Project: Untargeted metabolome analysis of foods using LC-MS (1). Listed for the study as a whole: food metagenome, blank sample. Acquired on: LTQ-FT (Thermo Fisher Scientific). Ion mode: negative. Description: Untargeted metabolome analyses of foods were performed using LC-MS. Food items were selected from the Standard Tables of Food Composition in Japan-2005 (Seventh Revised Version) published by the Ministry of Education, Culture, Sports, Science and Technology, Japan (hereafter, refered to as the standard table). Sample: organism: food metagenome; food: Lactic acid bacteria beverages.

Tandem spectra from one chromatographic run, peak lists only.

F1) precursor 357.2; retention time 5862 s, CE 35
199.1	5
201.2	5
215.0	8
285.2	8
297.3	8
321.2	5
323.4	7
338.7	16
339.4	100
341.3	26

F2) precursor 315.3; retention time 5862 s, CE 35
150.9	6
225.2	6
241.2	4
253.3	75
269.3	5
271.2	12
297.2	100

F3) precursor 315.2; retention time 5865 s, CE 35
187.0	5
253.3	99
255.2	5
271.2	9
287.2	7
297.3	100

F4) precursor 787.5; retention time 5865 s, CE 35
454.2	13
455.6	27
456.2	100
457.3	33
520.6	4
748.5	4
749.5	10
750.2	7
751.3	7
769.3	3

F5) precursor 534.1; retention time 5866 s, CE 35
243.1	31
244.0	10
244.9	11
286.9	22
496.3	50
497.2	44
498.3	100
499.3	29
515.3	18
516.3	22

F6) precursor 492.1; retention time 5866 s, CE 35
311.2	12
343.1	28
429.6	11
446.1	21
454.2	89
455.4	29
456.3	100
473.6	27
474.6	15
475.4	22

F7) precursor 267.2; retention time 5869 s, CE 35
207.3	3
223.3	6
239.2	10
249.3	100

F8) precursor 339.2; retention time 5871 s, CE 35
170.1	6
183.0	85
184.0	8
197.0	14
245.2	6
271.4	6
295.1	12
321.3	100
323.3	15
339.4	9

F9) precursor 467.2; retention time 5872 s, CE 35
449.4	100
450.4	31

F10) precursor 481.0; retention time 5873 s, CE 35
213.0	18
230.9	18
281.1	16
330.9	21
394.1	11
435.5	22
437.7	41
449.3	18
462.6	35
463.5	100

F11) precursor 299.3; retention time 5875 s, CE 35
225.2	16
237.3	11
253.3	97
254.4	17
255.4	27
263.2	26
264.0	10
280.4	17
281.3	100
283.0	10

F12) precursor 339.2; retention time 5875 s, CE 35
170.1	5
182.9	100
184.1	13
196.9	10
295.0	12
311.4	7
321.3	94
322.2	9
323.3	12
339.3	8

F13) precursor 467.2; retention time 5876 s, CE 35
423.5	5
431.3	3
449.3	100
450.4	34
451.4	5

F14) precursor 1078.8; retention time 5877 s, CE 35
748.6	41
749.6	62
750.7	100

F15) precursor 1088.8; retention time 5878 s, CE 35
712.7	16
713.6	18
758.0	26
758.8	59
759.5	51
788.7	30
790.5	17
976.3	16
1042.6	100
1043.7	87

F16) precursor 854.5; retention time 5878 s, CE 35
478.3	9
479.3	8
524.2	23
525.2	18
758.6	10
759.5	27
777.5	8
808.4	92
809.4	100
817.8	13

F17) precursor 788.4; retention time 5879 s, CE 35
456.2	100
457.2	100
458.2	96
587.4	7
741.8	7
742.5	31
750.5	33
751.7	6
752.7	16
770.1	23

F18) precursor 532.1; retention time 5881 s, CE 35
242.8	17
243.8	20
285.1	12
467.4	10
481.5	8
486.2	10
495.6	16
496.3	100
497.2	24
514.3	21

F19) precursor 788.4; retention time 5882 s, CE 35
455.7	43
456.3	100
457.2	86
458.2	96
720.0	10
742.8	22
750.6	24
751.6	13
769.9	23
771.0	11

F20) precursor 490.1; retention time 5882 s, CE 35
166.9	3
394.2	3
426.4	3
431.1	6
446.4	5
454.3	100
471.3	4
472.3	9

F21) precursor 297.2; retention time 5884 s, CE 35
170.0	3
183.1	54
184.0	9
197.2	5
198.1	5
225.2	10
237.2	4
253.3	100
261.9	4
279.3	54

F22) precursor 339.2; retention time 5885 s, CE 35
170.0	10
183.0	100
184.0	20
197.1	12
239.1	8
275.3	17
295.2	17
321.3	94
323.3	13
339.2	9

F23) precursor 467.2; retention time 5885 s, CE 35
449.3	100
450.4	28
451.4	3

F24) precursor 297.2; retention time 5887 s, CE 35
183.0	54
184.1	10
198.0	4
225.3	12
253.2	100
279.2	60
297.0	5

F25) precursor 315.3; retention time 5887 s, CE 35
187.2	7
223.2	4
225.3	6
253.2	100
271.2	9
297.3	91
298.0	4
299.2	3

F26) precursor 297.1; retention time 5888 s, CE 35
183.0	62
184.1	9
225.3	9
233.2	5
253.3	100
262.0	5
279.2	66
297.4	8

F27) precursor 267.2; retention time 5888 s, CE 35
223.3	7
239.3	5
249.3	100

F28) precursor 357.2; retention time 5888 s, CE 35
201.1	5
215.3	3
229.1	4
263.4	5
295.3	8
299.4	7
313.2	6
339.3	100
341.2	27

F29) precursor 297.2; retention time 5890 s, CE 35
183.0	44
184.0	9
198.0	3
198.9	4
213.2	6
225.2	11
233.4	4
253.2	100
279.2	62
297.2	4

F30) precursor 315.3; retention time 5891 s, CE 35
221.1	5
243.1	4
253.3	100
255.0	4
257.0	5
271.4	4
281.4	4
297.3	87
299.2	5
300.8	3

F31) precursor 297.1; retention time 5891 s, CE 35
182.9	54
184.0	15
198.1	4
225.3	7
233.2	4
253.3	100
262.0	5
279.3	72
297.3	5

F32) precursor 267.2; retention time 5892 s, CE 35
223.1	8
239.3	6
249.3	100

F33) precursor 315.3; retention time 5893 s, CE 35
253.2	94
255.3	7
271.3	9
272.2	5
297.3	100

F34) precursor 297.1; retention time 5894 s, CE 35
183.0	54
184.1	7
197.2	4
213.3	3
225.2	7
233.4	4
253.3	100
262.1	4
279.3	55

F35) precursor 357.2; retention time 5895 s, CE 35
161.1	9
201.3	13
269.3	10
287.3	7
289.4	13
313.1	14
314.0	10
321.2	11
339.4	100
341.3	32

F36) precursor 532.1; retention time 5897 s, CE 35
242.9	15
243.8	11
257.9	12
285.0	16
481.3	11
494.3	7
495.2	7
496.2	100
497.3	19
514.3	24

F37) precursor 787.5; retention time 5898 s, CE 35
441.4	3
454.3	11
455.4	20
456.3	100
457.3	33
741.4	4
749.5	7
750.5	25
751.6	7

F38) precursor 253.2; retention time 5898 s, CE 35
155.0	17
171.3	13
197.1	17
209.2	39
211.1	25
215.0	31
216.9	17
225.4	64
235.2	79
237.4	100

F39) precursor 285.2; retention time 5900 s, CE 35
223.3	5
225.1	7
239.2	6
241.4	15
248.0	3
249.0	4
257.1	4
267.1	100
268.1	18
269.1	9

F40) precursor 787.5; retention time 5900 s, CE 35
441.5	4
454.4	9
455.4	16
456.3	100
457.3	32
748.4	6
750.6	14
751.6	5

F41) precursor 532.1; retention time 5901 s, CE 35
242.9	11
244.0	13
257.9	7
285.0	12
487.5	8
494.4	8
496.3	100
497.3	24
514.2	21
515.3	6

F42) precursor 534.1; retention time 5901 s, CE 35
242.8	18
244.0	21
244.9	18
260.0	14
496.3	71
497.3	80
498.3	100
499.3	21
515.3	37
516.2	58

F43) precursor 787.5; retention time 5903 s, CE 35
454.1	5
455.1	8
456.3	100
457.3	27
749.5	5
750.7	5
751.4	10
769.8	8

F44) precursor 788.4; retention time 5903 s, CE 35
456.2	38
457.2	100
458.4	84
520.5	6
625.0	6
749.6	6
750.6	12
751.6	11
752.6	6
770.4	20

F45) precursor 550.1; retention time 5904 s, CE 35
201.9	38
219.9	72
454.1	100
454.7	34
503.0	28
505.3	67
514.4	67
517.9	28
531.2	44
532.2	46

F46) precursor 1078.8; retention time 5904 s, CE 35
549.2	16
731.2	27
748.6	5
750.7	100
860.8	29
999.7	11
1020.2	8
1036.3	15

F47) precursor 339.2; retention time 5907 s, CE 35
170.1	6
183.0	97
184.0	19
197.1	13
197.9	6
295.3	14
321.2	100
322.4	6
323.3	12
339.3	6

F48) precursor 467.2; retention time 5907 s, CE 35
421.2	3
423.6	5
448.7	11
449.4	100
450.3	33

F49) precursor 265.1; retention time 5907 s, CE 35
96.8	100
197.1	7
247.1	8

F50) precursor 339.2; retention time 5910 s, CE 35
183.0	87
184.0	7
197.0	10
212.1	4
271.3	5
275.4	7
295.1	8
321.3	100
323.3	20
339.4	12

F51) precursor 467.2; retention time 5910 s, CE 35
449.3	100
450.3	29
451.5	5

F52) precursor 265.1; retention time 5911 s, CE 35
96.9	100
165.3	3
221.0	4
243.1	3
246.8	13
247.4	5

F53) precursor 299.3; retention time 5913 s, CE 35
225.3	10
237.2	8
253.3	48
254.6	20
255.4	21
261.9	8
263.2	15
280.2	12
281.3	100
283.2	11

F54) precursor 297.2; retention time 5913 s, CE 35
182.9	54
184.0	10
197.0	4
225.2	9
233.2	5
253.2	100
279.3	49
297.2	7

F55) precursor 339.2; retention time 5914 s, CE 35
170.1	5
183.0	100
184.1	14
197.1	8
239.2	8
271.3	8
295.2	10
311.3	5
321.3	94
323.4	7

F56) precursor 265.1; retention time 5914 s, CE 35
96.9	100
247.0	11

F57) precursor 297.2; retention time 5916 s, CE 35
183.0	58
184.0	9
198.1	3
225.1	9
253.3	100
279.2	46
281.0	4
297.2	4

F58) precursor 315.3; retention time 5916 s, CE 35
253.3	86
269.1	5
271.4	6
297.2	100
298.0	4

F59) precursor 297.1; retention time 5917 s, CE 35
183.0	53
184.1	10
225.2	10
226.1	4
233.1	5
237.3	4
253.3	100
279.3	58

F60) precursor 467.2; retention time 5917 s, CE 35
423.2	5
449.3	100
450.4	39
